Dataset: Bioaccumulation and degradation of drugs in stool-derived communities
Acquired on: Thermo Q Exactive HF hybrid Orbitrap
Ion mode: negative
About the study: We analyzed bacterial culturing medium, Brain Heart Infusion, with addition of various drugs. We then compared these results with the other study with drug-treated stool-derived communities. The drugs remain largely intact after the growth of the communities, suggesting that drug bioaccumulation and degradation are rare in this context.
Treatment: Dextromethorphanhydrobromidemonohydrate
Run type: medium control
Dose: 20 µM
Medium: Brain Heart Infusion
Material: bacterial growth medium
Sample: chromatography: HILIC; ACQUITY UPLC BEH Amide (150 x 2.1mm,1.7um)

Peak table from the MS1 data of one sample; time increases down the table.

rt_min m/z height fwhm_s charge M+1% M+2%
1.63 403.172 1.6e5 10 - - -
1.63 419.150 1.4e5 5 - - -
1.64 170.023 3.3e5 5 - - -
1.64 120.811 1.5e5 4 - - -
1.64 281.026 1.5e5 10 - - -
1.64 197.129 1.3e6 7 1 11 -
1.64 356.116 7.0e5 5 - - -
1.64 242.116 5.1e5 7 - - -
1.64 220.098 4.6e5 5 - - -
1.64 387.050 4.5e5 5 - - -
1.64 505.229 4.4e5 5 - - -
1.64 197.042 4.1e5 5 - - -
1.64 309.107 4.0e5 4 - - -
1.64 374.172 3.7e5 5 - - -
1.64 616.299 2.3e5 4 - - -
1.64 134.484 2.2e5 3 - - -
1.64 358.162 2.1e5 4 - - -
1.64 402.188 1.8e5 5 - - -
1.64 240.071 1.6e5 4 - - -
1.64 450.188 1.6e5 5 - - -
1.64 242.175 1.5e5 5 - - -
1.64 317.006 1.4e5 10 - - -
1.65 395.077 2.2e5 3 - - -
1.65 133.612 2.0e5 4 - - -
1.65 317.088 1.6e5 4 - - -
1.65 259.094 1.5e5 4 - - -
1.65 224.005 1.5e5 8 - - -
1.65 117.038 1.4e5 5 - - -
1.65 92.006 1.4e5 4 - - -
1.65 285.019 1.3e5 4 - - -
1.65 120.814 1.3e5 4 - - -
1.66 129.018 3.7e5 4 - - -
1.66 167.055 3.6e5 5 - - -
1.66 273.109 2.8e5 10 - - -
1.66 529.125 2.7e5 3 - - -
1.66 494.122 2.6e5 3 - - -
1.66 288.109 1.9e5 7 - - -
1.66 247.056 1.6e5 5 - - -
1.66 487.114 1.4e5 3 - - -
1.67 299.034 3.5e5 4 - - -
1.67 471.173 2.9e5 3 - - -
1.67 237.007 2.4e5 5 - - -
1.67 141.018 2.4e5 3 - - -
1.67 542.227 2.0e5 4 - - -
1.67 251.015 1.4e5 5 - - -
1.67 208.061 5.3e5 6 - - -
1.67 404.131 2.9e5 3 - - -
1.67 518.226 2.9e5 4 - - -
1.67 413.183 2.6e5 6 - - -
1.67 373.089 2.1e5 4 - - -
1.67 281.044 1.4e5 3 - - -
1.67 153.030 1.4e5 4 - - -
1.67 121.299 1.4e5 4 - - -
1.68 342.987 1.3e6 4 1 14 -
1.68 495.118 9.0e5 3 1 25 -
1.68 110.024 8.7e5 4 - - -
1.68 60.766 8.5e5 4 - - -
1.68 244.082 6.5e5 7 - - -
1.68 60.765 5.8e5 4 - - -
1.68 72.268 5.4e5 4 - - -
1.68 379.082 5.0e5 3 - - -
1.68 140.035 4.9e5 6 - - -
1.68 72.266 4.7e5 4 - - -
1.68 118.040 4.6e5 3 - - -
1.68 459.174 3.6e5 3 - - -
1.68 389.062 3.1e5 4 - - -
1.68 361.089 3.0e5 4 - - -
1.68 391.136 2.6e5 3 - - -
1.68 421.092 2.3e5 5 - - -
1.68 534.294 2.1e5 9 - - -
1.68 232.028 1.5e5 3 - - -
1.68 267.010 1.4e5 13 - - -
1.68 436.103 1.3e5 2 - - -
1.69 244.059 4.8e5 4 - - -
1.69 141.018 4.2e5 3 - - -
1.69 181.036 2.2e5 4 - - -
1.69 239.015 2.1e5 5 - - -
1.69 100.003 2.0e5 9 - - -
1.69 421.068 1.8e5 4 - - -
1.69 184.958 1.8e5 3 - - -
1.69 496.157 1.7e5 3 - - -
1.69 173.926 1.4e5 6 - - -
1.69 66.143 1.4e5 2 - - -
1.69 453.082 1.4e5 3 - - -
1.69 475.103 1.4e5 3 - - -
1.69 333.094 8.9e5 4 1 16 -
1.69 61.987 7.8e5 6 - - -
1.69 339.065 6.8e5 4 - - -
1.69 200.056 6.5e5 4 - - -
1.69 311.050 4.1e5 4 - - -
1.69 152.035 3.5e5 4 - - -
1.69 405.115 3.3e5 5 - - -
1.69 388.993 3.2e5 4 - - -
1.69 234.956 2.5e5 4 - - -
1.69 507.140 2.1e5 3 - - -
1.69 570.242 2.1e5 3 - - -
1.69 383.991 1.6e5 3 - - -
1.69 245.077 1.4e5 5 - - -
1.70 347.073 1.2e6 3 1 21 -
1.70 448.158 7.4e5 4 1 33 -
1.70 518.145 7.0e5 3 1 16 -
1.70 385.089 5.6e5 3 - - -
1.70 136.027 5.5e5 4 - - -
1.70 452.131 5.4e5 4 - - -
1.70 381.061 4.6e5 3 - - -
1.70 503.200 3.8e5 4 - - -
1.70 344.073 2.9e5 3 - - -
1.70 489.184 2.7e5 3 - - -
1.70 360.998 2.3e5 5 - - -
1.70 371.071 2.1e5 4 - - -
1.70 322.988 1.8e5 4 - - -
1.70 504.184 1.7e5 3 - - -
1.70 89.263 1.6e5 4 - - -
1.70 432.126 1.4e5 4 - - -
1.70 89.265 1.4e5 3 - - -
1.71 379.101 1.2e6 3 1 11 -
1.71 260.114 5.5e5 5 - - -
1.71 262.039 5.5e5 5 - - -
1.71 451.066 5.1e5 3 - - -
1.71 92.024 4.4e5 5 - - -
1.71 245.114 3.7e5 7 - - -
1.71 349.127 2.9e5 3 - - -
1.71 341.039 2.1e5 3 - - -
1.71 445.159 2.0e5 3 - - -
1.71 182.045 1.7e5 5 - - -
1.71 192.023 1.6e5 11 - - -
1.71 277.184 1.4e5 6 - - -
1.71 517.149 1.4e5 2 - - -
1.72 198.088 1.4e6 5 - - -
1.72 322.104 8.6e5 4 1 15 -
1.72 435.119 7.1e5 3 1 21 -
1.72 103.003 3.2e5 6 - - -
1.72 370.100 2.6e5 4 - - -
1.72 273.146 2.5e5 8 - - -
1.72 437.241 1.7e5 4 - - -
1.72 296.125 1.5e5 4 - - -
1.72 131.045 1.5e5 3 - - -
1.72 567.196 6.6e5 3 1 24 -
1.72 263.071 6.6e5 5 - - -
1.72 354.106 5.4e5 6 - - -
1.72 335.111 3.2e5 3 - - -
1.72 192.033 2.4e5 5 - - -
1.72 572.258 2.1e5 3 - - -
1.72 165.019 2.0e5 16 - - -
1.72 299.125 1.9e5 6 - - -
1.72 475.159 1.8e5 4 - - -
1.72 299.016 1.8e5 13 - - -
1.72 402.129 1.5e5 2 - - -
1.73 476.179 6.5e5 3 - - -
1.73 509.220 4.1e5 5 - - -
1.73 488.179 3.2e5 3 - - -
1.73 490.195 2.7e5 4 - - -
1.73 347.111 2.3e5 2 - - -
1.73 279.060 1.7e5 4 - - -
1.74 169.098 6.4e5 4 - - -
1.74 305.043 3.2e5 3 - - -
1.74 471.185 3.0e5 3 - - -
1.74 204.981 2.6e5 5 - - -
1.74 313.650 2.2e5 3 - - -
1.74 235.082 2.0e5 5 - - -
1.74 352.048 1.9e5 3 - - -
1.74 465.072 1.7e5 3 - - -
1.74 441.200 1.6e5 3 - - -
1.74 541.173 1.3e6 3 1 25 -
1.74 281.088 1.3e6 6 1 14 -
1.74 78.025 1.1e6 5 - - -
1.74 78.023 1.0e6 4 - - -
1.74 148.043 1.0e6 4 - - -
1.74 188.002 9.8e5 5 - - -
1.74 191.049 8.7e5 4 - - -
1.74 155.082 8.1e5 3 - - -
1.74 201.088 7.5e5 5 - - -
1.74 329.135 7.1e5 5 - - -
1.74 399.152 6.6e5 3 - - -
1.74 167.082 5.6e5 4 - - -
1.74 458.146 5.5e5 4 - - -
1.74 139.050 4.7e5 3 - - -
1.74 383.132 4.5e5 6 - - -
1.74 317.978 3.3e5 5 - - -
1.74 201.033 3.3e5 2 - - -
1.74 267.060 3.3e5 5 - - -
1.74 200.070 2.9e5 3 - - -
1.74 421.135 2.9e5 2 - - -
1.74 411.153 2.9e5 3 - - -
1.74 358.198 2.7e5 6 - - -
1.74 281.026 2.6e5 3 - - -
1.74 364.067 2.4e5 3 - - -
1.74 127.050 2.4e5 3 - - -
1.74 349.075 2.3e5 6 - - -
1.74 413.168 2.3e5 3 - - -
1.74 310.551 2.2e5 4 - - -
1.74 244.130 1.9e5 7 - - -
1.74 313.198 1.9e5 3 - - -
1.74 116.542 1.8e5 3 - - -
1.74 78.274 1.8e5 5 - - -
1.74 92.995 1.8e5 4 - - -
1.74 116.544 1.7e5 3 - - -
1.74 331.022 1.6e5 16 - - -
1.74 428.204 1.6e5 4 - - -
1.74 520.089 1.5e5 2 - - -
1.74 174.023 1.5e5 5 - - -
1.74 228.051 1.4e5 5 - - -
1.75 512.157 8.8e5 3 1 16 -
1.75 411.225 5.3e5 6 1 24 -
1.75 136.991 4.7e5 7 - - -
1.75 350.051 4.6e5 3 - - -
1.75 401.152 4.4e5 6 - - -
1.75 474.094 4.4e5 3 - - -
1.75 362.092 4.2e5 6 - - -
1.75 540.176 3.5e5 3 - - -
1.75 408.116 3.2e5 5 - - -
1.75 300.157 3.1e5 5 - - -
1.75 433.134 2.8e5 3 - - -
1.75 310.997 2.6e5 4 - - -
1.75 617.230 1.9e5 6 - - -
1.75 128.959 1.9e5 17 - - -
1.75 175.024 1.9e5 4 - - -
1.75 453.072 1.8e5 4 - - -
1.75 220.065 1.7e5 5 - - -
1.75 292.083 1.7e5 5 - - -
1.75 373.122 1.7e5 5 - - -
1.75 78.275 1.6e5 4 - - -
1.75 397.210 1.6e5 3 - - -
1.75 167.001 1.6e5 3 - - -
1.75 595.286 1.5e5 4 - - -
1.75 171.066 1.3e5 6 - - -
1.76 291.099 1.0e6 2 - - -
1.76 321.109 8.6e5 3 - - -
1.76 298.997 6.8e5 3 - - -
1.76 412.020 3.7e5 5 1 39 -
1.76 426.244 2.6e5 9 - - -
1.76 187.018 1.9e5 6 - - -
1.76 132.029 1.9e5 5 - - -
1.76 368.183 1.8e5 5 - - -
1.76 247.039 1.8e5 3 - - -
1.76 425.143 1.6e5 3 - - -
1.76 96.959 1.6e5 6 - - -
1.76 385.173 1.5e5 3 - - -
1.76 407.017 1.4e5 2 - - -
1.77 366.014 6.4e5 6 - - -
1.77 358.145 4.6e5 5 - - -
1.77 526.227 4.5e5 3 - - -
1.77 252.088 2.3e5 5 - - -
1.77 146.045 2.2e5 24 - - -
1.77 202.018 1.9e5 3 - - -
1.77 190.072 1.8e5 4 - - -
1.77 290.034 1.7e5 3 - - -
1.77 404.088 1.4e5 3 - - -
1.77 313.013 1.3e5 6 - - -
1.77 270.044 1.3e5 2 - - -
1.77 89.024 1.4e6 2 - - -
1.77 75.008 7.5e5 2 - - -
1.77 314.136 1.9e5 21 - - -
1.77 190.017 1.5e5 11 - - -
1.78 290.115 6.4e5 3 1 12 -
1.78 428.143 2.8e5 4 - - -
1.78 336.120 2.6e5 3 - - -
1.79 328.188 8.5e5 7 - - -
1.79 356.122 4.5e5 7 1 19 -
1.79 348.178 3.6e5 3 - - -
1.79 386.132 2.7e5 7 - - -
1.79 102.948 2.2e5 11 - - -
1.79 405.115 2.0e5 2 - - -
1.79 116.071 7.7e5 5 - - -
1.79 94.994 5.4e5 31 - - -
1.79 360.178 2.1e5 3 - - -
1.79 338.110 1.9e5 4 - - -
1.79 404.183 1.5e5 3 - - -
1.79 453.211 1.3e5 3 - - -
1.80 113.035 1.3e6 2 - - -
1.80 319.078 6.5e5 4 1 13 -
1.80 162.042 4.6e5 3 - - -
1.80 204.051 2.3e5 3 - - -
1.80 114.019 1.7e5 3 - - -
1.81 146.938 1.3e6 21 1 3 -
1.81 186.113 9.5e5 5 1 14 -
1.81 250.057 3.0e5 3 - - -
1.81 188.933 1.7e5 9 - - -
1.81 211.083 1.5e5 3 - - -
1.82 165.078 6.0e5 3 - - -
1.82 294.028 2.4e5 3 - - -
1.82 312.167 2.2e5 3 - - -
1.82 350.144 2.0e5 3 - - -
1.82 280.068 2.0e5 3 - - -
1.82 282.156 1.8e5 3 - - -
1.82 224.114 6.5e5 3 1 10 6
1.82 241.083 5.4e5 7 1 11 -
1.82 309.101 2.4e5 3 - - -
1.82 254.124 1.8e5 3 - - -
1.82 184.074 1.6e5 4 - - -
1.82 262.091 1.4e5 3 - - -
1.83 143.045 9.3e5 4 1 8 -
1.83 169.061 1.8e5 4 - - -
1.83 212.104 1.5e5 4 - - -
1.84 89.024 1.5e6 8 - - -
1.84 245.078 5.1e5 3 1 8 -
1.84 197.056 1.8e5 5 - - -
1.84 425.241 1.1e6 9 - - -
1.84 184.061 7.2e5 3 1 12 -
1.84 313.114 3.9e5 4 - - -
1.84 298.054 1.4e5 3 - - -
1.85 255.072 5.5e5 4 1 9 -
1.85 174.933 2.8e5 5 - - -
1.86 99.044 3.7e5 4 - - -
1.86 275.039 3.4e5 3 - - -
1.86 215.049 3.1e5 3 - - -
1.86 245.114 2.5e5 4 - - -
1.86 261.088 2.2e5 3 - - -
1.86 200.056 3.6e5 3 - - -
1.86 467.252 1.3e5 3 - - -
1.87 600.250 1.4e6 9 1 38 8
1.87 119.034 7.6e5 15 - - -
1.87 745.358 7.5e5 5 1 47 12
1.87 229.119 4.7e5 9 1 11 -
1.87 273.146 1.9e5 10 - - -
1.87 209.104 1.9e5 3 - - -
1.87 485.262 1.8e5 6 1 29 -
1.87 263.058 1.6e5 8 - - -
1.87 249.055 1.3e5 3 - - -
1.87 159.041 1.3e5 5 - - -
1.87 229.065 1.3e5 3 - - -
1.88 455.167 1.4e5 4 - - -
1.88 101.004 1.4e5 4 - - -
1.89 352.152 1.6e5 5 - - -
1.89 191.002 1.1e6 3 1 7 -
1.89 164.057 6.5e5 3 - - -
1.89 426.150 5.6e5 3 1 16 -
1.89 389.097 4.5e5 3 1 25 -
1.89 519.210 4.2e5 3 1 27 -
1.89 209.049 4.0e5 3 - - -
1.89 551.216 3.9e5 3 1 33 -
1.89 348.133 3.7e5 4 - - -
1.89 375.152 3.4e5 4 - - -
1.89 419.113 2.0e5 3 - - -
1.89 187.941 2.0e5 21 - - -
1.89 376.224 1.3e5 6 - - -
1.90 338.172 1.5e6 6 1 19 -
1.90 356.256 1.2e6 3 1 22 -
1.90 231.044 1.0e6 5 1 12 8
1.90 124.062 8.7e5 3 - - -
1.90 588.269 5.8e5 3 1 34 -
1.90 389.157 5.6e5 5 - - -
1.90 370.199 1.4e5 6 - - -
1.90 380.169 1.3e5 2 - - -
1.91 336.120 1.0e6 3 1 16 -
1.91 116.071 8.4e5 15 1 8 -
1.91 518.226 6.9e5 3 1 24 -
1.91 566.284 3.4e5 3 - - -
1.91 584.367 2.2e5 3 - - -
1.91 514.199 2.0e5 3 - - -
1.91 459.156 1.4e5 5 - - -
1.91 427.137 6.3e5 2 - - -
1.91 271.145 4.8e5 2 - - -
1.91 373.034 3.9e5 7 - - -
1.91 441.199 3.8e5 3 1 24 -
1.91 327.029 3.6e5 6 - - -
1.91 285.084 2.7e5 3 - - -
1.91 303.120 1.7e5 6 - - -
1.91 737.245 1.4e5 2 - - -
1.91 313.062 1.3e5 3 - - -
1.91 430.183 1.3e5 9 - - -
1.92 263.081 1.2e6 5 1 17 36
1.92 265.019 1.2e6 3 - - -
1.92 361.162 1.0e6 5 1 14 -
1.92 228.101 7.9e5 4 - - -
1.92 472.194 7.6e5 4 1 20 -
1.92 429.145 7.3e5 3 1 17 -
1.92 188.092 6.7e5 9 - - -
1.92 200.092 5.9e5 9 1 12 -
1.92 353.068 5.3e5 2 - - -
1.92 303.060 4.0e5 2 - - -
1.92 132.056 3.9e5 3 - - -
1.92 311.065 3.5e5 5 - - -
1.92 505.267 3.4e5 3 - - -
1.92 82.953 3.2e5 8 - - -
1.92 477.197 3.0e5 3 - - -
1.92 296.956 3.0e5 3 - - -
1.92 397.209 2.9e5 7 - - -
1.92 113.803 2.7e5 3 - - -
1.92 113.806 2.6e5 3 - - -
1.92 552.199 2.3e5 3 - - -
1.92 167.001 2.1e5 14 - - -
1.92 479.063 1.9e5 3 - - -
1.92 271.111 1.9e5 3 - - -
1.92 325.081 1.9e5 4 - - -
1.92 402.152 1.8e5 4 - - -
1.92 331.022 1.7e5 6 - - -
1.92 232.119 1.7e5 3 - - -
1.92 214.022 1.7e5 3 - - -
1.92 228.069 1.7e5 6 - - -
1.92 396.117 1.7e5 5 - - -
1.92 373.103 1.6e5 4 - - -
1.92 590.226 1.3e5 4 - - -
1.92 351.093 1.3e5 6 - - -
1.93 201.034 1.4e6 4 1 8 -
1.93 152.023 6.9e5 3 - - -
1.93 61.987 5.6e5 7 - - -
1.93 175.024 4.5e5 10 - - -
1.93 108.019 3.6e5 2 - - -
1.93 425.204 3.1e5 5 - - -
